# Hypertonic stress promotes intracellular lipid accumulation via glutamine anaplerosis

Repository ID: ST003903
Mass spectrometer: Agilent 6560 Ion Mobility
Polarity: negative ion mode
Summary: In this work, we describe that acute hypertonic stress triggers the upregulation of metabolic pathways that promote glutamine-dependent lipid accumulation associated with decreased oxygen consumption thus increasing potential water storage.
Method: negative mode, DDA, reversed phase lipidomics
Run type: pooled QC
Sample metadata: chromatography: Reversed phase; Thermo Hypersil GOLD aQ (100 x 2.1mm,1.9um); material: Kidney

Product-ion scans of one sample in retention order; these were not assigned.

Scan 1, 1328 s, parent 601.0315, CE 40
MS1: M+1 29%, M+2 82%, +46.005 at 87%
vs, > 50 %: 144.9903, 169.0059, 194.9859, 216.9878, 243.0133, 252.9886, 253.0332, 276.9914, 288.0126, 297.0136, 311.2544, 315.0082, 317.0214, 346.9888, 385.9742, 390.9740, 397.9846 | s, 15–50 %: 197.0017

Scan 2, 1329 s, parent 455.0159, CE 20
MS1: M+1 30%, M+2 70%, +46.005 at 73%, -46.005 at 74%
vs, > 50 %: 125.0959, 202.9915, 213.0333, 223.0054, 262.9953, 271.0162, 283.0176, 286.9987, 290.9868, 315.0092, 338.2021, 354.9799, 375.3650, 403.8350, 414.9750, 437.3567 | s, 15–50 %: 327.0175, 368.9938

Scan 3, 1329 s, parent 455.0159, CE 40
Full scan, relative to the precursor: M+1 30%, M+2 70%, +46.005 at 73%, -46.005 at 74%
vs, > 50 %: 202.9921, 214.9848, 230.9852, 240.9855, 250.9866, 280.9977, 290.9802, 298.9985, 301.9980, 361.3404 | s, 15–50 %: 123.0776, 165.1275, 225.9852, 236.9840, 240.9693, 305.0005, 306.9945, 336.0375

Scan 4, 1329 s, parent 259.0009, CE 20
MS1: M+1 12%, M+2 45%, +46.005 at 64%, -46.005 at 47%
vs, > 50 %: 143.0691, 182.9838, 190.9908, 230.9880 | m, 4–15 %: 103.0281, 129.8446, 171.1889, 176.8344, 177.8623, 183.0089, 191.8758, 201.9924, 231.0511, 231.0827, 242.0496, 245.8125 | w, ≤ 4 %: 112.8585, 180.7814

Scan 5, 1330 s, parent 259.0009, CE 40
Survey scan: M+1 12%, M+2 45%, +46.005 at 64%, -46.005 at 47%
vs, > 50 %: 116.9954, 190.9895 | s, 15–50 %: 130.0824, 130.0983, 136.0132, 188.8270, 200.0226 | m, 4–15 %: 126.9452, 147.0336, 148.1402, 169.8859, 185.1123, 200.2092, 216.1893, 246.8930, 247.9868, 252.2094, 254.8222

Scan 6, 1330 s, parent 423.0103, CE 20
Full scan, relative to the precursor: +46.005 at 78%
vs, > 50 %: 113.0589, 211.0171, 223.0570, 233.0015, 278.9828, 279.0054, 298.9958, 405.9861 | s, 15–50 %: 211.9870, 237.0214, 238.9871, 256.9850, 312.9998, 335.3306, 344.3582, 379.3149 | m, 4–15 %: 116.9459, 310.0777

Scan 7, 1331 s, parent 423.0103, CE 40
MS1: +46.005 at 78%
vs, > 50 %: 104.9953, 105.0152, 194.1636, 204.9868 | s, 15–50 %: 153.1196, 185.0013, 228.9759, 235.0271, 248.9794, 278.9847, 326.9841, 327.0189, 381.7363 | m, 4–15 %: 142.8688, 205.0242, 220.7471, 254.0458, 301.1751

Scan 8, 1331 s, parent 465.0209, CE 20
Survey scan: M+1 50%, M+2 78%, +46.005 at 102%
vs, > 50 %: 218.1519, 272.9970, 275.0115, 280.9832, 300.9894, 309.2841, 341.9713, 364.9796 | s, 15–50 %: 140.0734, 186.9979, 204.9912, 230.0205, 255.0054, 277.0255, 340.9860, 401.0001, 404.9709, 426.1114

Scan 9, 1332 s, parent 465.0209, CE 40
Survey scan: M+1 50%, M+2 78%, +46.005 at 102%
vs, > 50 %: 171.0037, 198.0153, 252.9894, 272.9931 | s, 15–50 %: 113.0012, 230.2011, 244.0123, 261.0097, 268.9727, 276.9852, 290.9802, 306.9755, 381.0343, 460.0810 | m, 4–15 %: 269.2396, 271.1025, 299.0074, 322.8300

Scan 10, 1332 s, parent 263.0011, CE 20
vs, > 50 %: 128.9967, 152.9959, 202.9928, 222.9976 | s, 15–50 %: 140.9961, 186.9953, 222.9587, 242.9873 | m, 4–15 %: 218.0743, 243.9685, 259.8024 | w, ≤ 4 %: 194.1266, 203.0243, 204.1094

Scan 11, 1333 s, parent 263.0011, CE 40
vs, > 50 %: 118.9894 | m, 4–15 %: 109.9479, 120.1105, 123.9468, 158.0436, 162.1906, 174.9945, 175.8372, 182.9663, 184.8806, 186.1544, 189.0497, 205.0542, 225.0344, 242.8074, 255.2275, 256.8631, 258.3012

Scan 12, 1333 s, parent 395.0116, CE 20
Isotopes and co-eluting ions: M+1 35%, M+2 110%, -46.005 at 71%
vs, > 50 %: 128.9943, 183.0042, 238.9954, 262.9904, 334.9903, 354.9722, 354.9975 | s, 15–50 %: 246.9879, 271.0157, 317.0003, 335.1355 | m, 4–15 %: 163.8100, 267.2408, 310.8713, 324.8321, 333.4036, 340.3911, 355.0355

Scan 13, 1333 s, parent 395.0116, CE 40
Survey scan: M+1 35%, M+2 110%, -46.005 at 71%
vs, > 50 %: 125.9976, 182.9615, 190.9907, 203.0084 | s, 15–50 %: 109.0461, 116.9935, 128.9966, 180.0065, 224.9938, 260.9984, 296.1387, 314.9893, 361.2668 | m, 4–15 %: 258.8506, 268.0360, 304.9990, 309.9981, 362.1855

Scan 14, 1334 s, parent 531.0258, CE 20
vs, > 50 %: 125.0956, 144.9884, 146.9878, 245.9853, 310.9903, 313.9926, 318.9807, 366.9995, 368.9776, 387.0008, 431.0005 | s, 15–50 %: 124.9842, 155.1050, 295.0107, 323.0087, 359.0125, 384.9714, 490.9850

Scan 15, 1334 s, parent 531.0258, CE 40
vs, > 50 %: 158.9863, 202.0009, 209.0044, 258.9841, 266.9800, 273.9879, 275.0322, 310.2749, 318.9811, 324.9907, 346.9882, 350.9805, 387.9776 | s, 15–50 %: 252.9873, 272.9965, 281.0231, 290.9828, 366.9919

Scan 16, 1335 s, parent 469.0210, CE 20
vs, > 50 %: 225.0086, 255.0037, 255.0407, 284.9920, 286.9501, 305.0053, 317.0181, 323.0084, 325.0128, 349.0308, 385.0118, 385.9466, 428.9789 | s, 15–50 %: 275.0056, 297.2409, 318.0267, 344.9757, 425.0956

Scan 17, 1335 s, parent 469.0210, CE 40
vs, > 50 %: 264.9911, 284.9955 | s, 15–50 %: 104.9953, 149.0064, 216.9620, 255.0056, 264.0470, 278.9837, 304.9949, 305.0195, 344.9754, 407.3903 | m, 4–15 %: 155.0100, 166.9903, 228.9928, 245.0048, 275.9906, 376.9762

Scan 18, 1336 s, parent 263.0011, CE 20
vs, > 50 %: 202.9893, 222.9834, 222.9982 | s, 15–50 %: 116.9956, 186.9957, 194.9804 | m, 4–15 %: 116.9158, 121.8425, 149.8760, 190.8177, 200.0961, 214.9028, 220.8866, 221.2329, 246.7510, 250.1871 | w, ≤ 4 %: 114.8574, 128.9745

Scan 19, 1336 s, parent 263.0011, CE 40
vs, > 50 %: 166.9893, 243.9915 | s, 15–50 %: 103.9264, 118.9092, 132.8649, 141.9892, 148.8138, 149.1617, 162.0881, 223.9509, 246.2325, 254.2454 | m, 4–15 %: 114.9319, 115.8806, 151.0701, 213.8439, 243.9138, 245.8998

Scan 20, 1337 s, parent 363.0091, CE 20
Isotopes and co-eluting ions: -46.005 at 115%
vs, > 50 %: 118.9938, 130.9801, 161.0051, 219.0053, 238.9933, 255.0232, 303.0084 | s, 15–50 %: 144.9929, 256.9821, 302.9883, 304.9825, 342.9812 | m, 4–15 %: 219.0663, 221.2725, 272.7285, 299.0476, 305.0778, 315.0195

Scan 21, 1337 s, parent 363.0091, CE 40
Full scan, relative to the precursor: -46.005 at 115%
vs, > 50 %: 108.9919, 152.9956, 162.1150, 178.9898, 242.9870 | s, 15–50 %: 166.9939, 172.9998, 190.9859, 250.9993, 292.1376 | m, 4–15 %: 148.9028, 169.0396, 179.0153, 191.1973, 220.9228, 247.9266, 313.9590, 326.3503

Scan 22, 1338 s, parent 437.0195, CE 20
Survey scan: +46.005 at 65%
vs, > 50 %: 205.1542, 262.0155, 268.9982, 272.9963, 337.0050, 353.0286, 417.0497 | s, 15–50 %: 108.9884, 113.1461, 153.9725, 252.9892, 291.0056, 292.9977, 314.0760, 332.9955, 393.3749, 403.3847, 419.3564

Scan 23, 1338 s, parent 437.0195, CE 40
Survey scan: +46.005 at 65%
vs, > 50 %: 108.9916, 180.0114, 192.9888, 204.0373, 217.0108, 252.9883, 255.0192, 264.9896, 272.9941, 281.2700, 286.0118, 297.2464, 347.9757 | s, 15–50 %: 212.9859, 281.0088, 281.2905, 304.0200, 386.2874

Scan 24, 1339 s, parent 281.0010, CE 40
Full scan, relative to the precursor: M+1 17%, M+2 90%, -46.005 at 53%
vs, > 50 %: 108.0445, 164.9911 | s, 15–50 %: 116.9966 | m, 4–15 %: 108.0858, 110.9127, 121.0595, 142.1425, 215.8332, 248.9513 | w, ≤ 4 %: 116.8670, 125.8429, 142.9187, 145.1845, 145.9395

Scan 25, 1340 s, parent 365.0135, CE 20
vs, > 50 %: 148.9834, 221.0058, 232.9848, 234.9995, 240.9906, 304.9796, 346.9802 | s, 15–50 %: 159.0044, 170.9846, 197.1334, 226.9871, 244.9984, 248.9739, 256.9809, 281.0231, 301.0121, 306.9837, 345.0039

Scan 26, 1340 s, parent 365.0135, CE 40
vs, > 50 %: 113.9947, 116.9940, 172.9989 | s, 15–50 %: 119.0087, 131.0128, 138.9956, 164.9910, 256.9810 | m, 4–15 %: 100.9910, 124.9553, 218.9870, 236.1576, 250.8364, 257.0638, 284.9682, 323.1237, 325.1768, 338.1562

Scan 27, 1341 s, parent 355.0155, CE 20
vs, > 50 %: 180.9915, 188.9972, 190.9943, 216.9883, 231.0046, 254.9866, 268.9810, 294.9963 | s, 15–50 %: 147.0017, 194.0421, 266.9896, 275.9958, 309.1484, 309.2771, 311.7577, 316.2368, 323.2196, 352.2380

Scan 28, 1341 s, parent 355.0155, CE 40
vs, > 50 %: 112.0101, 116.9950, 183.0050, 204.1449, 269.2126 | s, 15–50 %: 146.9113, 164.9960, 166.9931, 202.9884, 216.9877 | m, 4–15 %: 140.0775, 150.8480, 183.0510, 204.9248, 217.0028, 226.9841, 318.1559, 319.6646

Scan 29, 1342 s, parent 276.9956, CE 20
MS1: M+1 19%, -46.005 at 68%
vs, > 50 %: 114.9963, 143.0656, 149.0033, 190.9945, 194.9849, 197.0017 | s, 15–50 %: 216.9838 | m, 4–15 %: 100.8937, 101.9195, 108.9261, 121.9730, 182.9757, 211.0114, 217.9460, 253.7411, 255.8667, 269.0056, 274.3234

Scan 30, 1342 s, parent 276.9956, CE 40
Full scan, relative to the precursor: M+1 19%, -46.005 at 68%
vs, > 50 %: 140.9959, 141.0339 | s, 15–50 %: 104.9960, 131.0105, 240.8071 | m, 4–15 %: 117.8656, 131.9967, 133.0212, 144.8634, 154.1366, 159.9001, 187.1709, 205.8715, 207.8918, 225.0554, 234.9659, 259.2423, 274.1046
